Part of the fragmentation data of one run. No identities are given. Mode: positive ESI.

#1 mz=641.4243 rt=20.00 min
strong (>30%): 275.1338 367.2924
medium (5-30%): 495.3450 256.2645 368.2978 258.1159 130.0467 257.1180 326.1427 276.1300

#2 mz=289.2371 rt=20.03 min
strong (>30%): 95.0803 135.1129 273.1744 115.0410 109.1017 119.0914 93.0652 105.0580 275.0956 107.1097

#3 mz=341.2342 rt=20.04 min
strong (>30%): 291.1948
medium (5-30%): 281.1230 297.2993 296.3009 310.1494 339.2241 109.0740 263.2104 106.0788 132.0432

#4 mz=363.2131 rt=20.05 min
strong (>30%): 363.2146 295.2248
medium (5-30%): 105.0689 277.2252 327.2419 278.2210 345.1889 309.1945 103.0506
weak (<5%): 164.0719

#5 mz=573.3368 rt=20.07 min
strong (>30%): 573.3337
medium (5-30%): 555.3204 126.0334 556.3234
weak (<5%): 557.3316 107.0869 105.0837 119.0864 319.2356 413.3058

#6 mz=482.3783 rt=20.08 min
strong (>30%): 429.2983 353.2457 380.3312 371.2577
medium (5-30%): 430.3030 335.2339 354.2553 465.3177 381.3372 98.0936

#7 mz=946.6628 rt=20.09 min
strong (>30%): 466.3265 465.3163 354.2472 429.2896 467.3274 353.2432 430.3057 372.2613 484.2487
medium (5-30%): 487.3044

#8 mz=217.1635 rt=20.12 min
strong (>30%): 105.0684 91.0486 119.0820 107.0824 95.0823 109.0985
medium (5-30%): 103.0539 104.0500 115.0495 102.0505

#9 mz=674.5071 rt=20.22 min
strong (>30%): 335.2232 657.4863 658.4754 117.0885 537.4827 349.2691 336.2166 363.2092
medium (5-30%): 291.2159 425.3038

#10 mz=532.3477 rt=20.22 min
strong (>30%): 452.3701 399.3220 479.2810 400.3283 456.3467 107.0485
medium (5-30%): 453.3737 355.2670 371.2504 481.2990

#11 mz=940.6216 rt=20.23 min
strong (>30%): 270.1814 482.2762 370.3156 336.2010 631.3005 338.2391 509.1707 456.2583 463.2684 429.2404

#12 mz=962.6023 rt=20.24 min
strong (>30%): 482.2872 537.3594 503.2869 526.2798 432.2763 428.2762 533.3235 544.2551 426.2311 397.2433

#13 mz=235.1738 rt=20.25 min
strong (>30%): 105.0693 91.0489 119.0833
medium (5-30%): 109.0980 107.0830 95.0825 106.0714 117.0676 116.0590 104.0622

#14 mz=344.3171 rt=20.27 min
strong (>30%): 344.3193 283.2615 293.2115
medium (5-30%): 284.2632 275.2004 107.0881 105.0707 106.0864 91.0516 88.0700

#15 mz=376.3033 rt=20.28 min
strong (>30%): 107.0826 105.0662 109.0998 95.0821 135.1155 119.0827 121.0960 357.2672
medium (5-30%): 91.0546 376.3053

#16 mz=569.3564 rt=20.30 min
strong (>30%): 516.3436 414.2946 396.2892 105.0680 415.3061
medium (5-30%): 517.3530 338.2508 299.2545 534.3485 337.2507

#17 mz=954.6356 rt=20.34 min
strong (>30%): 517.4060 565.2798 567.3469 550.3934 534.3442 537.4428 459.3419 299.2083 583.4021 284.1870

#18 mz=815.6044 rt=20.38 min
strong (>30%): 387.2890 369.2780 388.2899 370.2828
medium (5-30%): 405.3005 406.3011 389.2931 371.2841 337.2550 423.3084

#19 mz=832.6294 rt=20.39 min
strong (>30%): 440.3354 369.2782 441.3392 370.2812 387.2881 388.2919
medium (5-30%): 405.2996 442.3416 423.3075 406.3011

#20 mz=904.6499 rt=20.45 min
strong (>30%): 466.3130 370.2820 465.3213 440.3386 372.2607 467.3225 371.2793 369.2773 445.3007
medium (5-30%): 889.6393

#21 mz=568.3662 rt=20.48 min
strong (>30%): 414.2954
medium (5-30%): 415.3030 339.2664 335.2355 514.3393 321.2541 532.3454 533.3486 416.3001 432.3078

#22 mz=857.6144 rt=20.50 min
strong (>30%): 468.3220 467.2530 466.3297 355.2584 465.3073 413.2559 415.2849 353.2383 369.2764 414.2731

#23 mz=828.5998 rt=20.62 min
strong (>30%): 438.3189 439.3231 385.2741 386.2762
medium (5-30%): 440.3239 353.2468 367.2603 387.2803 335.2362 443.2783

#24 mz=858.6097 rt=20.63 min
strong (>30%): 438.3197 439.3229 385.2747 386.2774
medium (5-30%): 440.3242 443.2774 387.2769 335.2365 353.2442 368.2654

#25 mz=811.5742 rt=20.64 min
strong (>30%): 385.2730 386.2723
medium (5-30%): 387.2844 403.2823 335.2358 404.2902 367.2564 336.2488 354.2516
weak (<5%): 355.2613

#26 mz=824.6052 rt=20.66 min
strong (>30%): 438.3195 385.2711 416.3148
medium (5-30%): 417.3171 434.3241 435.3268 367.2585 353.2486 439.3236 323.2727

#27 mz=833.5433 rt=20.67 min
strong (>30%): 443.2756 444.2782
medium (5-30%): 445.2844 413.2689
weak (<5%): 414.2605

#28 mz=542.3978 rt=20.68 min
strong (>30%): 542.3967 380.3301
medium (5-30%): 381.3341 98.0937 355.2573
weak (<5%): 382.3376 356.2937 373.2727 353.2463 375.2737

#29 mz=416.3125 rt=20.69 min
strong (>30%): 355.2585 416.3071 414.2669 341.2791 323.2755 302.0966 373.2665 338.2550 356.2665
medium (5-30%): 339.2098

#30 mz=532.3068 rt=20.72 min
strong (>30%): 532.3057
medium (5-30%): 126.0369 496.2889 514.3032
weak (<5%): 99.0243 515.2906 478.2868 497.2868 530.4412 95.0812

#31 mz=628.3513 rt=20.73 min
strong (>30%): 335.2236 373.2654 355.2529 156.0414 105.0617 626.3554 220.0690 337.2223 130.0490 174.0584

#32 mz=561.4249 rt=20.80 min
strong (>30%): 542.4452 499.3880 559.4227 541.2553 371.2563 316.1086 541.5306 114.0825 528.3563 527.3459

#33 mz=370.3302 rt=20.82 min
strong (>30%): 370.3300 309.2803 354.2070
medium (5-30%): 106.0882 310.2771 337.2478 355.2661 368.2577 268.1316 105.0631

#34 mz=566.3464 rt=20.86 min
strong (>30%): 430.2922 412.2836
medium (5-30%): 431.2979 337.2549 355.2663 413.2881 105.0699 356.2578 107.0814
weak (<5%): 432.2953

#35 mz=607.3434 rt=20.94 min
strong (>30%): 607.3438 470.2832
medium (5-30%): 471.2895 395.2477 605.3483
weak (<5%): 452.2915 453.2824 588.3356 414.2761 334.0949

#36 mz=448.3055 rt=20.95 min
strong (>30%): 105.0657 414.3041 397.3033 446.3346 293.2113 413.3165 91.0508 412.2729 337.2564 277.2123

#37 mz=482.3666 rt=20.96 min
strong (>30%): 465.3421 266.0799 99.0777 115.0837 409.3064 451.1407 309.2170 157.1200 117.0915 136.0438

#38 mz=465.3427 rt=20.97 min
strong (>30%): 411.2861 293.2139 311.2165
medium (5-30%): 412.2934 275.2004 105.0674 295.2224 329.1255 395.2949 294.2143

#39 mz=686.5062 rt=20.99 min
strong (>30%): 686.5024 459.2849 669.4707 460.2782
medium (5-30%): 670.4760 391.2974 357.2804 331.1997 651.4542 105.0647

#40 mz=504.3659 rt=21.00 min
strong (>30%): 486.3585 487.3540
medium (5-30%): 100.0757 468.3502 412.2881 337.2613 105.0681 101.0649 115.0769
weak (<5%): 469.3465

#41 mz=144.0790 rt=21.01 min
strong (>30%): 126.0307 113.0605 114.0384 112.0184 99.0100 116.0509

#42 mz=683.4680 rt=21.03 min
strong (>30%): 331.1963 314.1707 313.1856
medium (5-30%): 353.2793 332.2005 297.1416 481.3385 315.1680 683.4730 354.2782

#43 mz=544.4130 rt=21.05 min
strong (>30%): 544.4101 380.3318
medium (5-30%): 381.3352 493.3354 475.3155 121.0637 98.0927 355.2592 476.3213 356.2638

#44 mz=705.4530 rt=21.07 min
strong (>30%): 705.4520
medium (5-30%): 475.3206 353.1829 476.3159
weak (<5%): 521.3236 375.2591 393.2776 565.5114 604.3637 464.2215

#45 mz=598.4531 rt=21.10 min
strong (>30%): 578.4362 560.4250 559.4225 371.2332 577.4352 412.2853 596.4420 579.4327
medium (5-30%): 335.2198 561.4335

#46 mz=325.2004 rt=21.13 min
strong (>30%): 91.0487 107.0811
medium (5-30%): 277.2189 306.1049 257.1861 106.0683 263.2007 92.0514 134.0499 307.2316

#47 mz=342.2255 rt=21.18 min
strong (>30%): 91.0501
medium (5-30%): 163.0777 92.0547 105.0673 291.2189
weak (<5%): 277.2110 131.0443 340.1848 295.2208 307.1786

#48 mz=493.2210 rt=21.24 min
strong (>30%): 279.0943 136.0383
medium (5-30%): 280.1049 413.3205 261.0951 414.3213 457.2270 132.0405 307.2062 411.3128

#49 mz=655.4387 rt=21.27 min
strong (>30%): 275.1340
medium (5-30%): 381.3129 270.2801 653.4502 382.3100 307.2590 509.3589 481.3850 258.1149 619.4185

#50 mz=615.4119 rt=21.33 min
strong (>30%): 615.4124
weak (<5%): 559.3992 612.4117 594.4007 600.2381 105.0798 109.0586 335.2036 339.2542 597.4056

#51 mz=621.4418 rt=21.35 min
strong (>30%): 517.4016 561.4255 518.4059 499.3855
medium (5-30%): 500.3956 562.4186 619.3882 519.4119 559.4092
weak (<5%): 543.4149

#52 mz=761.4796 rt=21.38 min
strong (>30%): 395.1931
medium (5-30%): 378.1715 761.4749 121.0644 377.1825 396.1963 267.1349 495.3456 367.2867 256.2607

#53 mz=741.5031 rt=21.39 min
strong (>30%): 117.0724 551.3967 515.3646 723.4788 739.4854
medium (5-30%): 427.2083 413.3395 605.1928 337.2370 131.0902

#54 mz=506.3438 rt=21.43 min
strong (>30%): 430.2906 412.2853 337.2495
medium (5-30%): 431.3000 413.2922 355.2637 105.0665 488.3306 432.2977 107.0803

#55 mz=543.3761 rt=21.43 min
strong (>30%): 354.2778
medium (5-30%): 355.2748 372.2879 390.3039 337.2529 373.2954 100.0706 293.2162
weak (<5%): 338.2677 391.2967

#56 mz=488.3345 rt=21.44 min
strong (>30%): 391.3280 472.3504 454.3330 486.2500 419.3108 105.0676
medium (5-30%): 109.0984 412.2694 110.0596 486.3932

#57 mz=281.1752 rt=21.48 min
strong (>30%): 91.0507
medium (5-30%): 92.0513 163.0838 105.0689
weak (<5%): 146.0543 147.8281 164.0795 261.2069 264.1517 107.0527

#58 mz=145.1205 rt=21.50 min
strong (>30%): 113.0255 114.0349 112.0201 122.0752 126.0294
medium (5-30%): 129.0280

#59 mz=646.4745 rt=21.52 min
strong (>30%): 646.4715 629.4374 512.3361 100.0740 454.3343
medium (5-30%): 455.3254 627.3962 626.4020 513.3416 609.3999

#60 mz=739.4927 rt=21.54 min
strong (>30%): 117.0684 549.3932
medium (5-30%): 737.5076 550.3940 191.1077 118.0689 413.3122 479.3368 531.3777 335.2313

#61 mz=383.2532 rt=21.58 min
strong (>30%): 383.2582 91.0493 323.1915
medium (5-30%): 119.0806 366.2000 107.0903 121.1031 168.0814 263.1042 315.2093

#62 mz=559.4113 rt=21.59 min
strong (>30%): 541.3890 515.3921 415.2560 542.3976 557.2882
medium (5-30%): 423.2335 498.2036 371.2586 327.2000 537.5884

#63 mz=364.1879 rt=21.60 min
strong (>30%): 364.1895
medium (5-30%): 346.1811
weak (<5%): 347.1955 286.1490 318.1807 99.0400 275.1275 335.1551 105.0691 108.0424

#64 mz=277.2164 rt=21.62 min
strong (>30%): 105.0696 103.0460 275.1212
medium (5-30%): 121.0461 109.0964 95.0789 123.1191 269.8099 107.0838 156.0454

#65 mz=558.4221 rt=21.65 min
strong (>30%): 541.4067 558.4177 422.3484 542.3879 309.1891
medium (5-30%): 371.2538 508.3094 337.2379 523.3165 419.1826

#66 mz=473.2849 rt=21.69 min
strong (>30%): 473.2889 471.2704 337.2322
medium (5-30%): 413.2986 277.2115 336.1214 335.2175 338.2389 457.3222 444.2316

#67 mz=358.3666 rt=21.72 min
strong (>30%): 358.3649
medium (5-30%): 356.3705 325.3232
weak (<5%): 279.2273 106.0688 305.2550 91.0460 287.1982 105.0651 127.0283

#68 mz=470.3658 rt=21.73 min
strong (>30%): 279.2289 280.2339 315.1071 453.3531 339.1227 109.0977 375.2594 452.2762
medium (5-30%): 468.2213 335.2158

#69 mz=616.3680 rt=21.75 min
strong (>30%): 426.2909 367.1775 427.2957 614.3686 599.3578 483.2754 337.2549 425.2328
medium (5-30%): 462.3100 428.3106

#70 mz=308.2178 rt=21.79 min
strong (>30%): 290.2095
medium (5-30%): 122.0574 308.2220 164.1034 103.0696 291.2035 272.1978 97.0704 107.0748 273.2396

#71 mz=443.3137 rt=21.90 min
strong (>30%): 443.3130 353.2448 441.4160 371.2508
medium (5-30%): 354.2695 317.2054 441.2577 301.2236 335.2245 401.2841

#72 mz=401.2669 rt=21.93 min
strong (>30%): 383.2563
medium (5-30%): 384.2628 401.2720 325.2124 351.2265 105.0682 333.2224
weak (<5%): 385.2592 275.1740 326.2114

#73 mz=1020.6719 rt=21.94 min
strong (>30%): 542.3464 353.2442 543.3488 547.3007 371.2576
medium (5-30%): 372.2651 544.3508 335.2355 354.2527 479.3240

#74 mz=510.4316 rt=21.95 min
strong (>30%): 510.4271 380.3339
medium (5-30%): 381.3391 98.0913 336.2342 508.3242
weak (<5%): 382.3359 494.2694 371.2462 353.2394

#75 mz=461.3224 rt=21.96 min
strong (>30%): 105.0651 353.2400 459.2980 134.0562 371.2522 111.0866 293.2281
medium (5-30%): 271.1636 291.2194 121.0988

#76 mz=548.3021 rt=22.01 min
strong (>30%): 411.2449 546.3000 337.1770 452.2851
medium (5-30%): 477.2788 529.3890 105.0684 259.1674 279.1216 420.3027

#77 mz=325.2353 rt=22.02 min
strong (>30%): 105.0665 95.0818 293.2018 275.1837 309.2255 121.0632 107.0785 96.0863 264.0921 119.0908

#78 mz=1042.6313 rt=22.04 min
strong (>30%): 1042.6276
weak (<5%): 595.3811 596.3807 473.2709 648.3768 581.4140 709.3144 565.3550 597.3096 324.1206

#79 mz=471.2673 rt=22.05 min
strong (>30%): 471.2677 337.2284
medium (5-30%): 280.2318 469.2655 335.2228 279.2301 107.0780 336.2173 100.0695 281.2512

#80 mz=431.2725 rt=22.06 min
strong (>30%): 295.2278 277.2179 429.2483 91.0506
medium (5-30%): 278.2075 387.2276 415.2576 105.0744 389.1723 138.0528

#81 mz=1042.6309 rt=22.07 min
strong (>30%): 1042.6282
weak (<5%): 593.3424 473.2754 595.3671 610.3492 1015.6395 586.3671 1016.5913 270.0392 969.2092

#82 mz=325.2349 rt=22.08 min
strong (>30%): 291.2334 275.2023 323.2084 293.2167 309.1121 130.0670 111.0377 308.2831
medium (5-30%): 107.0805 96.0626

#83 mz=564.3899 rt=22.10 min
strong (>30%): 335.2344 429.2956 410.2750 355.2589 411.2866 317.2276 430.3040 428.2766 414.3136 513.3479

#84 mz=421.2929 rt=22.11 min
strong (>30%): 390.2075 353.2431 373.2645 327.2535 367.2564 419.2411 385.2638 391.2148 107.0881 317.2278

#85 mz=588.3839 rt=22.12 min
strong (>30%): 355.2608 373.2723
medium (5-30%): 356.2691 588.3752 105.0690 337.2551 430.2824 335.2075 586.3420
weak (<5%): 127.0808

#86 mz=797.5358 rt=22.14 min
strong (>30%): 431.2486 303.2011
medium (5-30%): 355.2554 432.2637 413.2380 268.1538 454.1628 471.2841 365.2355 353.2596

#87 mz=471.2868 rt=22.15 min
strong (>30%): 335.2263 469.2659 282.1542
medium (5-30%): 280.2246 359.1235 308.2614 107.0924 337.2198 333.2293 455.3018

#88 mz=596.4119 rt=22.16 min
strong (>30%): 355.2618 356.2649
medium (5-30%): 337.2413 107.0773 543.3850 594.3489 373.2625 544.3551 120.0421 576.3789

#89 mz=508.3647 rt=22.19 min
strong (>30%): 353.2454 371.2540 105.0658 335.2393 354.2438 471.2733 439.3229 372.2686 473.3370
medium (5-30%): 311.1962

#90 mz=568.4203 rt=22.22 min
strong (>30%): 355.2652
medium (5-30%): 373.2709 356.2699 337.2599 109.1018 319.2479 435.1499
weak (<5%): 516.3955 548.3010 395.2229

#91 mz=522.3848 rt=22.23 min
strong (>30%): 522.3826
medium (5-30%): 288.0873 520.1798 414.3001 105.0662 270.0779 357.2729 289.0926
weak (<5%): 415.3090 100.0736

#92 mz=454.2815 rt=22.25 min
strong (>30%): 313.2725 105.0688 399.2975 401.3209 353.2489 119.0779
medium (5-30%): 436.2740 413.2755 381.3187 410.2196

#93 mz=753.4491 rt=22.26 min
strong (>30%): 753.4521
medium (5-30%): 130.0426 458.2520 650.3923 721.2905 371.2443 401.1868 475.3643 683.5419 521.3176

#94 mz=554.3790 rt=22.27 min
strong (>30%): 518.3592 105.0682 519.3689
medium (5-30%): 415.2295 339.2747 321.2488 520.3519 416.2430 536.3563 340.2690

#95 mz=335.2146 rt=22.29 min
strong (>30%): 335.2166
medium (5-30%): 105.0667 299.1870 333.2080 103.0477 106.0225 301.1646 259.0606
weak (<5%): 292.1341 161.1417

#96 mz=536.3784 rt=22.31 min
strong (>30%): 105.0720 355.2528 371.2496 534.3013 519.3388 518.3433 356.2657 109.0685 533.3259 486.2480

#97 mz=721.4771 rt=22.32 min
strong (>30%): 117.0724 335.2212 471.2670 472.2648 719.4525 411.2328
medium (5-30%): 498.2231 585.3434 331.0534 355.2572

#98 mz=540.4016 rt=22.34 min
strong (>30%): 132.0424 353.2448 538.3163 371.2522 489.2795 356.2767 455.3151 523.3672
medium (5-30%): 292.0696 150.0532

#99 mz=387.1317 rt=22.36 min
strong (>30%): 355.1048 356.1104
medium (5-30%): 105.0362 324.3283 116.0497 371.2527 129.0700 385.2435 324.2198 385.3798

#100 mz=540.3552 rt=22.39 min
strong (>30%): 132.0422 150.0546
medium (5-30%): 353.2387 523.3912 133.0428 538.3300 104.0509 371.2535
weak (<5%): 117.0888 157.1263

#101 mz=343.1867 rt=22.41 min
strong (>30%): 343.1861
medium (5-30%): 285.1489 111.0242 313.1449 103.0509 105.0340 341.2026 325.2399 132.0827 97.0091

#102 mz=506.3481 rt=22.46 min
strong (>30%): 414.3040 353.2453 105.0712 371.2512 311.2510
medium (5-30%): 415.2959 455.3109 107.0837 329.2579 119.0815

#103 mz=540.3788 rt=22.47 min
strong (>30%): 371.2538 353.2487 389.2688 132.0429
medium (5-30%): 307.2391 150.0565 372.2530 523.3824 390.2687 354.2475

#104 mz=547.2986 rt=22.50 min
strong (>30%): 547.3035 545.3661 411.2516
medium (5-30%): 430.2997 472.3445 412.2812 333.2014 373.2627 291.2359 391.2637

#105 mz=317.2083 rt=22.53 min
strong (>30%): 271.1964 91.0502 298.1312 105.0693 283.2017 109.1033 289.1794 282.3253 170.0999 281.2376

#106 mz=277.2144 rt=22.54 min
strong (>30%): 105.0635 104.0379 145.0698
medium (5-30%): 103.0490 129.0730 275.2036 111.0669 135.1401 131.0993 91.0624

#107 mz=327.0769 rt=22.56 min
strong (>30%): 327.0804
medium (5-30%): 105.0664 309.2514 266.1250 93.0619 152.0448 278.1279
weak (<5%): 309.0914 99.0481 106.0743

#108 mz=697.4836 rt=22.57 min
strong (>30%): 331.1969 314.1717 313.1852
medium (5-30%): 367.2943 332.1969 297.1435 495.3534 697.4801 315.1770 368.2949

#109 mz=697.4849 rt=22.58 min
strong (>30%): 331.1967 314.1725 313.1858
medium (5-30%): 367.2942 332.1976 297.1446 495.3533 697.4814 101.0661 256.2621

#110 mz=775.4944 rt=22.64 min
strong (>30%): 719.4539 395.1955 396.1932 377.1782 378.1674 720.4763
medium (5-30%): 775.5037 267.1295 509.3522 353.1918

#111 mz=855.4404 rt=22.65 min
strong (>30%): 720.4707 721.4778 719.4543
medium (5-30%): 475.3366 649.3812 840.5213 503.3327 507.3926 506.2615 721.7564

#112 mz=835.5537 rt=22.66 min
strong (>30%): 483.2844 484.2773 437.2973 355.2230
medium (5-30%): 720.4592 338.1972 313.1735 486.2935 747.3678 466.2498

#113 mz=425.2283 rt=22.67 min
strong (>30%): 425.2263
medium (5-30%): 289.1767 302.1320 107.0845 356.2509 423.2988 294.1814 373.2450 340.1455
weak (<5%): 121.0931

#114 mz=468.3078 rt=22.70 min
strong (>30%): 327.2887 277.2084 425.2642
medium (5-30%): 295.2238 328.2913 105.0648 333.2088 426.2768 431.2916 335.2055

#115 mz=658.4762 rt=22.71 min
strong (>30%): 101.0589 656.4916 117.0875 414.3208 643.4391 565.2684 620.3646
medium (5-30%): 639.2921 521.2976 291.2125

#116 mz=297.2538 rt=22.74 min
strong (>30%): 156.1353 130.1550 91.0488 157.1415 95.0781 163.1410 129.0695 121.1168
medium (5-30%): 92.0562 128.0533

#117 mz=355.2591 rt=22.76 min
strong (>30%): 355.2596 105.0715
medium (5-30%): 321.1784 322.2384 307.2003 149.1013 107.0818 109.1192 303.2270 91.0472

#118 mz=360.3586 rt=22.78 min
strong (>30%): 360.3585
medium (5-30%): 91.0496 268.2966
weak (<5%): 105.0722 358.2186 319.2266 311.2167 269.2972 322.1861 261.1637

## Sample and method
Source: Bacteria (unidentified marine isolate)
MS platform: micrOTOF-Q II
Method: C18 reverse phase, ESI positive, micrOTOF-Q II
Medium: A1 liquid medium
Insecticidal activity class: C
Extract: ethyl acetate
Material: bacterial culture extract
Study: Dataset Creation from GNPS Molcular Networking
